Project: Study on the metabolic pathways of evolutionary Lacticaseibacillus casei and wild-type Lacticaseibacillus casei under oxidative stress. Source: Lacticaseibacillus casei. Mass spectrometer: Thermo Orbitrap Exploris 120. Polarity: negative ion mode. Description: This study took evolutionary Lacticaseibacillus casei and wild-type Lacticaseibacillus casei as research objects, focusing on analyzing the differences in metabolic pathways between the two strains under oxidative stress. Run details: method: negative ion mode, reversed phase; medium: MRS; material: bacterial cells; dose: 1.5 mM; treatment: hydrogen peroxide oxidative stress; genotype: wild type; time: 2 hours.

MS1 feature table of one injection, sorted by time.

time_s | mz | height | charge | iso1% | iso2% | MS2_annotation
33 | 222.050 | 6.6e6 | - | - | - |
33 | 154.062 | 6.1e6 | - | - | - |
34 | 452.923 | 1.0e7 | - | - | - |
34 | 309.079 | 1.0e7 | - | - | - |
34 | 377.067 | 7.7e6 | - | - | - |
34 | 520.910 | 5.6e6 | 1 | 10 | - |
34 | 445.054 | 5.1e6 | 1 | 12 | - |
34 | 384.935 | 1.6e7 | 1 | 8 | - |
34 | 588.898 | 3.6e6 | 1 | 11 | - |
34 | 513.042 | 3.5e6 | 1 | 15 | - |
35 | 316.948 | 3.5e7 | 1 | 6 | 2 |
35 | 400.909 | 2.1e7 | 1 | 7 | 7 |
35 | 468.897 | 2.1e7 | 1 | 8 | 9 |
35 | 484.871 | 1.7e7 | 1 | 8 | 14 |
35 | 536.884 | 1.4e7 | 1 | 10 | 8 |
35 | 620.846 | 9.9e6 | 1 | 13 | 15 |
35 | 604.872 | 8.5e6 | 1 | 10 | 10 |
35 | 688.833 | 6.8e6 | 1 | 15 | 18 |
35 | 704.807 | 6.4e6 | 1 | 14 | 25 |
35 | 756.821 | 5.0e6 | 1 | 14 | 15 |
35 | 529.016 | 5.0e6 | 1 | 16 | 10 |
35 | 772.795 | 4.8e6 | 1 | 25 | 25 |
35 | 672.859 | 4.6e6 | - | - | - |
35 | 597.003 | 4.3e6 | 1 | 14 | 8 |
35 | 112.986 | 1.5e8 | 1 | 2 | - | C2H2NaO4-
35 | 248.960 | 5.0e7 | 1 | 5 | 2 |
35 | 241.092 | 2.9e7 | 1 | 8 | - |
35 | 332.922 | 2.6e7 | 1 | 7 | 6 |
35 | 264.934 | 2.0e7 | 1 | 5 | 7 |
35 | 180.973 | 1.7e7 | 1 | 3 | - |
35 | 128.960 | 1.4e7 | 1 | 3 | 8 |
35 | 552.858 | 1.4e7 | 1 | 9 | 16 |
35 | 416.883 | 1.3e7 | 1 | 6 | 15 |
35 | 348.896 | 1.1e7 | - | - | - |
35 | 568.832 | 7.3e6 | 1 | 10 | 23 |
35 | 636.820 | 7.1e6 | 1 | 10 | 27 |
35 | 500.845 | 7.1e6 | 1 | 9 | 24 |
35 | 393.041 | 6.9e6 | 1 | 13 | - |
35 | 461.028 | 6.2e6 | 1 | 16 | 9 |
35 | 325.053 | 5.2e6 | 1 | 9 | 8 |
35 | 280.908 | 5.0e6 | - | - | - |
35 | 432.857 | 4.4e6 | - | - | - |
35 | 612.977 | 3.9e6 | 1 | 14 | 21 |
35 | 544.990 | 3.9e6 | 1 | 12 | 18 |
35 | 720.781 | 3.7e6 | 1 | 11 | 26 |
35 | 173.104 | 2.4e7 | 1 | 7 | - | C6H14N4O2 [M-H]-
35 | 257.066 | 5.7e6 | - | - | - |
35 | 477.002 | 3.6e6 | - | - | - |
35 | 270.900 | 1.0e7 | - | - | - |
35 | 254.927 | 1.0e7 | - | - | - |
35 | 338.888 | 8.8e6 | - | - | - |
35 | 406.875 | 6.3e6 | - | - | - |
35 | 322.914 | 5.8e6 | - | - | - |
35 | 422.849 | 5.7e6 | - | - | - |
35 | 354.862 | 5.3e6 | - | - | - |
35 | 490.837 | 4.0e6 | - | - | - |
35 | 474.863 | 4.0e6 | - | - | - |
36 | 172.023 | 9.4e6 | - | - | - |
36 | 232.945 | 6.7e6 | - | - | - |
36 | 131.046 | 5.8e6 | - | - | - |
36 | 199.034 | 5.3e6 | - | - | - |
36 | 224.078 | 4.2e6 | - | - | - |
36 | 286.874 | 3.5e6 | - | - | - |
36 | 164.957 | 2.0e7 | - | - | - |
36 | 284.916 | 6.8e6 | - | - | - |
36 | 223.994 | 4.4e6 | - | - | - |
36 | 293.063 | 4.2e6 | - | - | - |
36 | 180.931 | 4.2e6 | - | - | - |
36 | 300.890 | 3.8e6 | - | - | - |
36 | 284.099 | 4.1e7 | - | - | - |
36 | 298.114 | 3.8e7 | 1 | 12 | - |
36 | 104.035 | 3.3e7 | - | - | - | C3H7NO3 [M-H]-
36 | 118.051 | 2.5e7 | - | - | - |
36 | 131.046 | 1.7e7 | - | - | - |
36 | 311.110 | 1.4e7 | - | - | - |
36 | 251.989 | 7.7e6 | - | - | - |
36 | 352.861 | 5.3e6 | - | - | - |
36 | 391.040 | 4.1e6 | - | - | - |
36 | 456.846 | 3.5e6 | - | - | - |
37 | 132.030 | 1.3e8 | 1 | 4 | - | C4H7NO4 [M-H]-
37 | 216.928 | 2.8e7 | - | - | - |
37 | 396.992 | 1.6e7 | 1 | 8 | - |
37 | 336.887 | 1.2e7 | - | - | - |
37 | 434.864 | 9.8e6 | - | - | - |
37 | 198.918 | 8.2e6 | - | - | - |
37 | 326.109 | 7.4e6 | - | - | - |
37 | 214.049 | 6.6e6 | - | - | - |
37 | 266.005 | 6.5e6 | - | - | - |
37 | 232.902 | 6.4e6 | - | - | - |
37 | 450.838 | 5.3e6 | - | - | - |
37 | 532.841 | 5.1e6 | - | - | - |
37 | 344.102 | 5.0e6 | - | - | - |
37 | 412.966 | 4.7e6 | - | - | - |
37 | 302.101 | 4.6e6 | - | - | - |
37 | 266.088 | 4.2e6 | - | - | - |
37 | 312.094 | 3.9e6 | - | - | - |
37 | 219.062 | 3.9e6 | - | - | - |
37 | 146.046 | 1.3e8 | 1 | 5 | - | C5H9NO4 [M-H]-
37 | 314.905 | 3.5e7 | - | - | - |
37 | 412.882 | 2.2e7 | - | - | - |
37 | 167.997 | 1.1e7 | - | - | - |
37 | 230.007 | 8.5e6 | - | - | - |
37 | 330.879 | 7.6e6 | - | - | - |
37 | 294.083 | 6.8e6 | 1 | 20 | - |
37 | 364.065 | 5.6e6 | - | - | - |
37 | 189.052 | 5.2e6 | - | - | - |
37 | 334.054 | 4.8e6 | - | - | - |
37 | 467.035 | 4.6e6 | - | - | - |
37 | 78.959 | 4.5e7 | - | - | - |
37 | 244.023 | 3.6e7 | 1 | 7 | - | C5H11NO8P-
37 | 348.070 | 1.7e7 | 1 | 11 | - |
37 | 763.191 | 1.0e7 | 1 | 30 | - |
37 | 354.072 | 9.5e6 | 1 | 11 | - |
37 | 245.043 | 6.5e6 | - | - | - |
37 | 362.086 | 5.5e6 | - | - | - |
37 | 262.015 | 4.1e6 | - | - | - |
37 | 277.033 | 7.6e8 | 1 | 7 | 2 | C6H14O10P-
37 | 438.102 | 3.4e7 | 1 | 15 | 3 |
37 | 259.022 | 1.3e7 | - | - | - |
37 | 536.079 | 1.3e7 | 1 | 11 | - |
37 | 376.102 | 5.4e6 | - | - | - |
37 | 550.026 | 4.0e6 | - | - | - |
37 | 457.096 | 4.0e6 | - | - | - |
38 | 89.024 | 4.1e7 | - | - | - |
38 | 308.099 | 1.4e7 | 1 | 12 | - |
38 | 143.035 | 7.1e6 | - | - | - |
38 | 378.080 | 5.8e6 | - | - | - |
38 | 452.050 | 4.9e6 | - | - | - |
38 | 375.010 | 4.9e6 | - | - | - |
38 | 330.050 | 4.6e6 | - | - | - |
38 | 129.019 | 3.6e6 | - | - | - |
38 | 861.169 | 3.5e6 | 1 | 32 | - |
38 | 215.033 | 4.7e8 | 1 | 7 | 34 | C5H12O7P-
38 | 96.970 | 4.3e8 | 1 | 0 | 1 |
38 | 195.051 | 4.0e8 | 1 | 7 | 2 |
38 | 225.062 | 5.5e7 | 1 | 8 | 2 |
38 | 601.139 | 2.0e7 | 1 | 23 | 6 |
38 | 406.076 | 1.5e7 | 1 | 12 | - |
38 | 101.024 | 9.9e6 | - | - | - |
38 | 71.014 | 9.0e6 | - | - | - |
38 | 699.116 | 7.3e6 | 1 | 24 | - |
38 | 233.078 | 3.8e6 | - | - | - |
38 | 410.002 | 3.6e6 | - | - | - |
38 | 194.946 | 3.3e8 | 1 | 0 | 2 |
38 | 176.936 | 1.7e8 | - | - | - |
38 | 165.040 | 1.2e8 | 1 | 5 | 2 | C5H9O6-
38 | 209.030 | 2.1e7 | 1 | 8 | 3 | Mucic acid, C6H10O8 [M-H]-
38 | 293.028 | 1.9e7 | 1 | 9 | - |
38 | 354.061 | 9.0e6 | 1 | 16 | - |
38 | 356.999 | 4.6e6 | - | - | - |
38 | 420.021 | 4.0e6 | - | - | - |
38 | 292.923 | 6.7e7 | - | - | - |
38 | 78.959 | 4.9e7 | - | - | - |
38 | 263.017 | 1.4e7 | - | - | - | C5H12O10P-
38 | 203.067 | 1.2e7 | 1 | 13 | - |
38 | 507.979 | 6.6e6 | - | - | - |
38 | 158.925 | 4.3e6 | - | - | - |
39 | 89.024 | 3.8e7 | - | - | - |
39 | 383.100 | 1.5e7 | 1 | 18 | - |
39 | 399.095 | 1.3e7 | 1 | 14 | - |
39 | 223.046 | 1.0e7 | - | - | - | C7H11O8-
39 | 390.900 | 8.9e6 | - | - | - |
39 | 275.017 | 7.9e6 | - | - | - |
39 | 131.035 | 3.9e6 | - | - | - |
39 | 439.086 | 1.1e8 | 1 | 13 | 4 |
39 | 179.056 | 1.0e8 | 1 | 7 | 1 |
39 | 537.063 | 5.1e7 | 1 | 14 | 5 |
39 | 369.084 | 1.4e7 | 1 | 16 | - |
39 | 119.035 | 1.3e7 | - | - | - |
39 | 161.046 | 1.3e7 | 1 | 9 | - |
39 | 278.010 | 9.5e6 | - | - | - | C5H13NO8PS-
39 | 635.040 | 7.2e6 | 1 | 18 | - |
39 | 226.003 | 3.7e6 | - | - | - |
39 | 352.093 | 3.6e6 | - | - | - |
39 | 353.089 | 1.3e7 | 1 | 13 | - |
39 | 113.024 | 9.6e6 | - | - | - | C5H5O3-
39 | 402.010 | 4.8e6 | - | - | - |
39 | 657.022 | 4.2e6 | - | - | - |
39 | 368.088 | 3.9e6 | - | - | - |
39 | 304.034 | 3.8e6 | - | - | - |
39 | 180.034 | 3.7e6 | - | - | - |
40 | 377.085 | 3.0e7 | 1 | 10 | 31 |
40 | 135.030 | 1.8e7 | 1 | 6 | - |
40 | 339.074 | 1.1e7 | 1 | 15 | - |
40 | 387.114 | 6.6e6 | - | - | - |
40 | 428.856 | 6.2e6 | - | - | - |
40 | 195.992 | 5.7e6 | - | - | - |
40 | 559.045 | 4.0e6 | - | - | - |
40 | 510.859 | 4.0e6 | - | - | - |
40 | 367.069 | 3.7e6 | - | - | - |
40 | 138.971 | 3.7e6 | - | - | - |
40 | 397.079 | 3.6e6 | - | - | - |
40 | 233.007 | 3.6e6 | - | - | - |
40 | 132.946 | 1.3e7 | - | - | - |
40 | 194.937 | 1.1e7 | - | - | - |
40 | 210.008 | 4.0e6 | - | - | - |
40 | 163.025 | 3.6e6 | - | - | - |
40 | 149.009 | 1.3e7 | 1 | 5 | - | Tartaric acid, C4H6O6 [M-H]-
40 | 134.943 | 5.2e6 | - | - | - |
40 | 197.808 | 4.5e6 | - | - | - |
41 | 105.019 | 2.5e7 | - | - | - |
41 | 149.046 | 1.2e7 | - | - | - |
41 | 274.104 | 1.1e7 | 1 | 12 | - | C10H16N3O6-
41 | 421.006 | 7.5e6 | - | - | - |
41 | 216.919 | 4.9e6 | - | - | - |
41 | 372.083 | 3.9e6 | - | - | - |
41 | 323.029 | 1.5e7 | 1 | 9 | 4 |
41 | 444.034 | 6.0e6 | - | - | - |
41 | 420.022 | 5.4e6 | 1 | 11 | - |
41 | 75.009 | 4.1e6 | - | - | - |
41 | 207.015 | 2.6e7 | 1 | 8 | - |
41 | 322.045 | 1.7e7 | 1 | 10 | 3 |
42 | 216.099 | 4.9e6 | 1 | 7 | - |
42 | 260.089 | 4.7e6 | 1 | 11 | - |
42 | 346.056 | 1.4e7 | 1 | 10 | - | C10H13N5O7P-
42 | 133.014 | 4.0e7 | 1 | 4 | - |
42 | 193.035 | 3.9e7 | 1 | 6 | - | C6H9O7-
42 | 278.125 | 1.1e7 | 1 | 11 | - | C11H20NO7-
42 | 215.067 | 5.2e6 | - | - | - | C8H11N2O5-
42 | 242.078 | 4.4e6 | 1 | 10 | - |
42 | 231.099 | 4.3e6 | 1 | 12 | 22 | C9H15N2O5-
42 | 572.232 | 3.5e6 | 1 | 29 | - |
42 | 362.051 | 7.7e6 | - | - | - |
42 | 185.057 | 5.0e6 | 1 | 10 | - | C7H9N2O4-
42 | 376.103 | 4.2e6 | - | - | - |
42 | 305.018 | 3.8e6 | 1 | 10 | - |
43 | 119.035 | 1.0e7 | - | - | - |
43 | 113.024 | 6.4e6 | - | - | - | C5H5O3-
43 | 111.009 | 3.5e6 | - | - | - |
44 | 103.004 | 4.4e6 | - | - | - |
45 | 277.033 | 3.8e7 | 1 | 8 | 4 | C6H14O10P-
45 | 216.919 | 1.3e7 | - | - | - |
45 | 78.959 | 9.4e6 | - | - | - |
45 | 277.024 | 8.7e6 | - | - | - |
45 | 194.937 | 1.1e7 | - | - | - |
46 | 439.075 | 4.6e6 | 1 | 16 | - |
46 | 111.009 | 3.2e7 | 1 | 6 | - |
46 | 191.020 | 6.1e8 | 1 | 7 | 1 |
46 | 96.960 | 3.3e8 | 1 | 0 | 4 |
46 | 194.928 | 2.5e7 | - | - | - |
46 | 216.909 | 2.2e7 | - | - | - |
46 | 87.009 | 6.6e6 | - | - | - |
46 | 232.883 | 6.1e6 | - | - | - |
47 | 310.969 | 1.5e7 | 1 | 8 | - |
47 | 111.009 | 3.3e7 | 1 | 6 | - |
47 | 288.987 | 2.7e7 | 1 | 8 | 4 | C6H9O11S-
47 | 173.009 | 9.4e6 | - | - | - | C6H5O6-
48 | 101.024 | 5.8e6 | 1 | 7 | - | C4H5O3-
48 | 240.018 | 7.7e6 | 1 | 7 | - | C6H10NO7S-
48 | 87.009 | 5.6e6 | - | - | - |
48 | 515.056 | 5.0e6 | 1 | 15 | 5 |
48 | 323.029 | 2.0e7 | 1 | 11 | - |
48 | 420.994 | 6.1e6 | 1 | 11 | - |
48 | 113.024 | 3.7e6 | - | - | - |
49 | 101.024 | 5.3e6 | - | - | - |
49 | 89.024 | 6.9e7 | 1 | 5 | - |
51 | 78.959 | 5.0e6 | - | - | - |
51 | 269.088 | 2.9e7 | 1 | 11 | 3 | C9H17O9-
51 | 187.001 | 3.8e6 | - | - | - |
51 | 89.024 | 3.0e8 | 1 | 3 | 1 |
51 | 201.038 | 3.9e6 | 1 | 8 | - |
52 | 208.974 | 5.1e6 | - | - | - |
53 | 101.024 | 4.7e6 | - | - | - |
53 | 128.035 | 2.2e7 | 1 | 6 | - | C5H6NO3-
53 | 308.099 | 5.4e6 | 1 | 12 | 3 | C11H18NO9-
53 | 113.024 | 3.5e6 | 1 | 5 | - |
54 | 87.009 | 5.5e6 | - | - | - |
54 | 75.009 | 5.0e6 | - | - | - |
55 | 103.004 | 1.1e7 | 1 | 4 | - |
55 | 322.045 | 1.7e7 | 1 | 11 | 2 |
56 | 346.055 | 2.3e7 | 1 | 13 | 2 | C10H13N5O7P-
56 | 101.024 | 4.5e6 | - | - | - |
56 | 242.078 | 3.8e6 | - | - | - |
56 | 362.050 | 3.5e7 | 1 | 11 | - |
56 | 305.018 | 2.0e7 | 1 | 10 | - |
56 | 460.017 | 4.6e6 | - | - | - |
56 | 323.028 | 4.5e7 | 1 | 10 | 2 |
56 | 189.004 | 7.1e6 | - | - | - | C6H5O7-
56 | 185.057 | 3.9e6 | - | - | - |
56 | 444.023 | 3.5e6 | - | - | - |
57 | 191.020 | 3.1e9 | 1 | 7 | 1 |
57 | 515.055 | 9.5e7 | 1 | 16 | 4 |
57 | 538.083 | 5.1e7 | 1 | 17 | 4 |
57 | 497.045 | 1.6e7 | 1 | 16 | - |
57 | 129.019 | 1.1e7 | - | - | - |
57 | 686.086 | 5.4e6 | - | - | - |
57 | 119.035 | 4.5e6 | - | - | - |
57 | 85.030 | 4.2e6 | - | - | - |
57 | 629.053 | 3.7e6 | - | - | - |
57 | 111.009 | 1.6e8 | 1 | 6 | 1 |
57 | 554.078 | 5.8e7 | 1 | 19 | 5 |
57 | 173.009 | 4.1e7 | 1 | 8 | - | C6H5O6-
57 | 670.092 | 5.2e6 | 1 | 17 | - |
57 | 147.030 | 4.0e6 | - | - | - | C5H7O5-
57 | 89.024 | 1.1e9 | 1 | 3 | 1 |
57 | 87.009 | 1.4e7 | - | - | - | C3H3O3-
58 | 405.028 | 1.4e7 | 1 | 16 | - |
58 | 288.987 | 1.1e7 | - | - | - | C6H9O11S-
58 | 435.958 | 6.3e6 | 1 | 37 | - |
58 | 421.001 | 4.7e6 | - | - | - |
58 | 536.067 | 9.5e6 | 1 | 21 | - |
59 | 75.009 | 5.7e6 | - | - | - |
59 | 88.988 | 6.0e6 | - | - | - |
59 | 151.026 | 3.6e6 | - | - | - |
59 | 128.035 | 4.1e8 | 1 | 6 | 1 | C5H6NO3-
59 | 257.078 | 2.7e7 | 1 | 11 | 2 | C10H13N2O6-
59 | 226.012 | 8.1e6 | 1 | 6 | - | C5H9NO7P-
59 | 342.044 | 4.7e6 | - | - | - |
60 | 308.099 | 2.9e7 | 1 | 11 | 2 |
60 | 279.060 | 9.6e6 | - | - | - | C10H12N2NaO6-
60 | 372.105 | 6.1e7 | 1 | 15 | 3 |
60 | 90.028 | 1.1e7 | - | - | - |
60 | 473.083 | 4.6e6 | 1 | 21 | - |
60 | 133.051 | 4.5e7 | 1 | 6 | - |
60 | 341.029 | 4.6e6 | 1 | 10 | - |
60 | 341.039 | 4.3e6 | - | - | - |
60 | 243.062 | 2.5e7 | 1 | 11 | 1 |
60 | 129.039 | 1.2e7 | - | - | - |
60 | 289.068 | 9.7e6 | 1 | 14 | - |
60 | 279.039 | 7.8e6 | 1 | 10 | 29 |
60 | 377.120 | 4.6e6 | 1 | 16 | - |
60 | 588.110 | 3.7e6 | 1 | 30 | - |
61 | 89.024 | 2.5e8 | 1 | 0 | - |
61 | 116.035 | 6.6e6 | 1 | 5 | - | C4H6NO3-
61 | 333.094 | 5.7e6 | 1 | 16 | - | C12H17N2O9-
61 | 344.040 | 3.9e7 | 1 | 10 | 2 |
61 | 342.119 | 7.0e6 | 1 | 19 | 4 | C15H20NO8-
62 | 96.970 | 1.5e7 | - | - | - |
62 | 177.040 | 7.0e6 | 1 | 8 | 3 |
62 | 112.986 | 3.7e6 | - | - | - |
62 | 346.056 | 1.1e7 | 1 | 11 | - | C10H13N5O7P-
62 | 321.049 | 7.0e6 | 1 | 13 | - | Thymidine 5'-monophosphate, C10H15N2O8P [M-H]-
62 | 101.024 | 3.9e6 | - | - | - |
63 | 87.009 | 7.4e6 | - | - | - | C3H3O3-
63 | 188.056 | 7.4e6 | 1 | 9 | - | N-acetyl-dl-glutamic acid, C7H11NO5 [M-H]-
63 | 75.009 | 4.9e6 | - | - | - |
63 | 231.099 | 3.5e6 | 1 | 10 | 7 |
64 | 572.232 | 8.1e6 | 1 | 29 | 6 | C22H34N7O11-
64 | 540.171 | 7.2e6 | 1 | 20 | 6 | C18H31N5O12P-
64 | 428.179 | 4.9e6 | 1 | 23 | - | C17H26N5O8-
64 | 383.122 | 4.3e6 | 1 | 18 | - |
64 | 245.114 | 4.0e6 | 1 | 11 | - | C10H17N2O5-
64 | 360.130 | 3.9e6 | - | - | - |
64 | 180.067 | 3.2e7 | 1 | 10 | - |
64 | 229.083 | 1.3e7 | 1 | 10 | - |
64 | 199.072 | 1.2e7 | 1 | 9 | - |
64 | 687.259 | 5.1e6 | 1 | 33 | 9 |
65 | 173.009 | 1.4e7 | 1 | 8 | - | C6H5O6-
65 | 313.152 | 5.3e6 | 1 | 13 | - | C13H21N4O5-
65 | 314.099 | 4.6e6 | 1 | 16 | - | C12H16N3O7-
65 | 89.024 | 1.8e8 | - | - | - |
65 | 257.078 | 2.8e7 | 1 | 12 | 2 | C10H13N2O6-
65 | 376.066 | 3.6e6 | 1 | 16 | - |
66 | 362.051 | 1.6e7 | 1 | 11 | 2 |
66 | 488.200 | 6.6e6 | 1 | 20 | 5 | C19H30N5O10-
66 | 219.078 | 5.0e6 | 1 | 12 | - | C11H11N2O3-
66 | 575.232 | 6.8e6 | 1 | 23 | 7 | C22H35N6O12-
66 | 241.083 | 2.2e7 | 1 | 11 | - | C10H13N2O5-
66 | 293.144 | 4.3e6 | - | - | - |
67 | 282.084 | 3.2e7 | 1 | 11 | 2 |
67 | 173.093 | 1.3e7 | 1 | 8 | - |
67 | 130.087 | 3.8e6 | - | - | - | C6H12NO2-
67 | 118.023 | 7.3e6 | - | - | - |
67 | 550.165 | 4.8e6 | 1 | 23 | - |
67 | 147.030 | 9.6e6 | 1 | 5 | - | C5H7O5-
67 | 400.111 | 6.8e6 | 1 | 17 | - |
68 | 117.019 | 2.3e8 | 1 | 4 | 1 | C4H5O4-
68 | 267.073 | 1.0e8 | 1 | 12 | 1 | C10H11N4O5-
68 | 385.100 | 2.0e7 | 1 | 15 | - | C14H17N4O9-
68 | 73.029 | 1.2e7 | 1 | 4 | - |
68 | 535.154 | 9.9e6 | 1 | 26 | 5 | C20H23N8O10-
68 | 303.050 | 4.7e6 | 1 | 12 | 34 |
68 | 99.009 | 4.0e6 | - | - | - |
68 | 147.066 | 5.9e6 | 1 | 8 | - | C6H11O4-
69 | 177.040 | 6.6e6 | 1 | 7 | - |
69 | 96.970 | 7.1e6 | - | - | - |
69 | 244.130 | 4.0e6 | 1 | 12 | - |
69 | 130.051 | 6.7e6 | 1 | 6 | - |
69 | 410.167 | 5.1e6 | 1 | 17 | - | C16H28NO11-
69 | 231.099 | 4.6e6 | 1 | 12 | 4 |
69 | 199.072 | 1.8e7 | 1 | 8 | - | C8H11N2O4-
69 | 245.114 | 1.1e7 | 1 | 9 | - | C10H17N2O5-
69 | 101.024 | 4.2e6 | 1 | 7 | - |
70 | 585.288 | 8.9e6 | 1 | 24 | 6 |
70 | 130.087 | 6.9e6 | - | - | - | C6H12NO2-
70 | 75.009 | 4.0e6 | - | - | - |
70 | 390.117 | 3.9e6 | 1 | 14 | - |
70 | 202.109 | 1.3e7 | 1 | 9 | - |
70 | 207.051 | 3.8e6 | - | - | - | C7H11O7-
71 | 292.140 | 7.5e7 | 1 | 13 | 2 |
71 | 111.009 | 9.9e6 | - | - | - | C5H3O3-
71 | 101.024 | 4.4e6 | 1 | 7 | - | C4H5O3-
71 | 301.152 | 4.4e6 | 1 | 17 | - | C12H21N4O5-
71 | 259.130 | 3.6e7 | 1 | 12 | 1 | C11H19N2O5-
71 | 130.087 | 1.0e7 | 1 | 6 | - | C6H12NO2-
71 | 128.035 | 7.7e6 | - | - | - |
71 | 89.024 | 1.1e8 | - | - | - |
71 | 205.035 | 1.0e7 | 1 | 10 | - | 2-methylcitrate, C7H10O7 [M-H]-
71 | 188.093 | 4.5e6 | 1 | 9 | - | C8H14NO4-
71 | 215.033 | 8.3e6 | 1 | 6 | 31 |
